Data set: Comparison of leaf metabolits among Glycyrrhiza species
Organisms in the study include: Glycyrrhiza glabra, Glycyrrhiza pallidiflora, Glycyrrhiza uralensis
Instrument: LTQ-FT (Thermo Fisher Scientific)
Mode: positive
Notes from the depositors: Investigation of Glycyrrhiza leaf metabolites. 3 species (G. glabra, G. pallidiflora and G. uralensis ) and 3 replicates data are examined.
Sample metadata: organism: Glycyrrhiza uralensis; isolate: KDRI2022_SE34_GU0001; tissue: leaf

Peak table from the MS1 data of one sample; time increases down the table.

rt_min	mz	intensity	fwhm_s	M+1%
36.24	379.039	5.1e4	24	-
36.24	540.168	2.8e4	6	-
36.24	471.221	2.8e4	15	-
36.24	1041.383	2.6e4	6	-
36.24	810.356	2.1e4	10	-
36.26	800.335	3.3e4	6	45
36.26	235.177	3.3e4	35	-
36.26	466.265	2.7e4	10	-
36.26	221.190	2.1e4	5	-
36.29	377.042	4.9e4	16	-
36.29	520.276	3.5e4	16	-
36.29	715.352	3.1e4	11	-
36.29	540.613	2.2e4	15	-
36.29	487.238	1.9e4	6	-
36.29	539.586	1.5e4	11	-
36.31	639.339	6.3e4	8	34
36.31	442.265	6.0e4	7	-
36.31	704.326	5.9e4	7	73
36.31	854.423	4.9e4	8	-
36.31	700.291	3.5e4	7	-
36.31	1407.648	2.5e4	5	-
36.31	939.385	2.1e4	7	-
36.35	854.405	3.0e4	6	-
36.35	1059.356	2.0e4	6	-
36.35	539.630	1.9e4	36	-
36.35	859.361	1.5e4	6	-
36.37	661.199	7.8e4	5	-
36.37	395.134	7.4e4	7	29
36.37	1021.421	6.9e4	9	48
36.37	790.424	6.7e4	19	-
36.37	886.466	5.3e4	9	38
36.37	638.187	5.0e4	7	-
36.37	891.422	4.7e4	9	51
36.37	479.104	3.4e4	5	-
36.37	515.125	3.2e4	9	-
36.37	848.251	3.2e4	5	-
36.37	432.620	2.4e4	7	-
36.37	267.076	1.6e4	6	-
36.39	430.158	9.0e4	9	15
36.39	842.261	8.9e4	5	42
36.39	847.217	6.1e4	5	44
36.39	1127.385	4.3e4	8	45
36.39	863.230	3.7e4	7	-
36.42	309.999	4.2e4	8	-
36.42	1149.367	4.1e4	7	53
36.42	519.187	2.7e4	8	-
36.42	503.249	1.8e4	25	-
36.44	398.195	6.2e4	4	-
36.44	379.039	4.4e4	26	15
36.44	740.337	3.8e4	11	73
36.44	573.264	2.7e4	7	-
36.44	858.436	2.0e4	16	-
36.44	301.071	1.7e4	5	-
36.46	747.327	4.8e4	9	72
36.48	380.033	9.2e4	21	-
36.48	398.202	2.2e4	8	-
36.48	828.294	1.7e4	8	-
36.51	579.246	3.4e4	5	-
36.51	398.185	2.7e4	5	-
36.51	896.357	2.3e4	5	-
36.51	702.306	1.8e4	5	-
36.53	487.254	5.8e4	9	26
36.53	718.302	1.8e4	15	-
36.55	807.347	7.1e4	8	40
36.55	784.268	5.3e4	8	41
36.55	392.192	4.2e4	14	-
36.55	397.147	3.5e4	12	-
36.55	829.328	1.8e4	7	-
36.57	621.182	5.3e4	7	-
36.57	783.338	3.5e4	8	60
36.57	789.223	3.1e4	9	-
36.57	767.241	2.3e4	5	-
36.57	606.349	1.8e4	12	-
36.57	359.758	1.5e4	16	-
36.59	561.125	6.7e4	7	-
36.59	790.328	2.5e4	8	-
36.59	853.221	2.1e4	7	-
36.59	611.305	2.0e4	18	-
36.59	729.333	2.0e4	18	-
36.59	568.204	1.9e4	7	-
36.59	551.177	1.8e4	7	-
36.59	863.392	1.6e4	14	-
36.62	283.060	6.3e4	5	-
36.62	1139.390	6.2e4	10	67
36.62	265.557	5.0e4	8	-
36.62	971.488	3.6e4	8	61
36.62	265.559	2.2e4	7	-
36.64	532.109	5.3e4	11	-
36.64	897.416	5.0e4	8	52
36.64	810.401	2.2e4	61	-
36.64	912.354	1.7e4	8	-
36.66	469.354	3.8e4	61	-
36.66	609.258	3.1e4	10	-
36.66	742.388	2.7e4	21	39
36.66	798.415	2.4e4	7	-
36.66	553.078	2.3e4	7	-
36.66	724.377	1.6e4	14	-
36.66	304.642	1.5e4	18	-
36.69	700.292	4.1e4	7	-
36.69	803.371	3.3e4	7	-
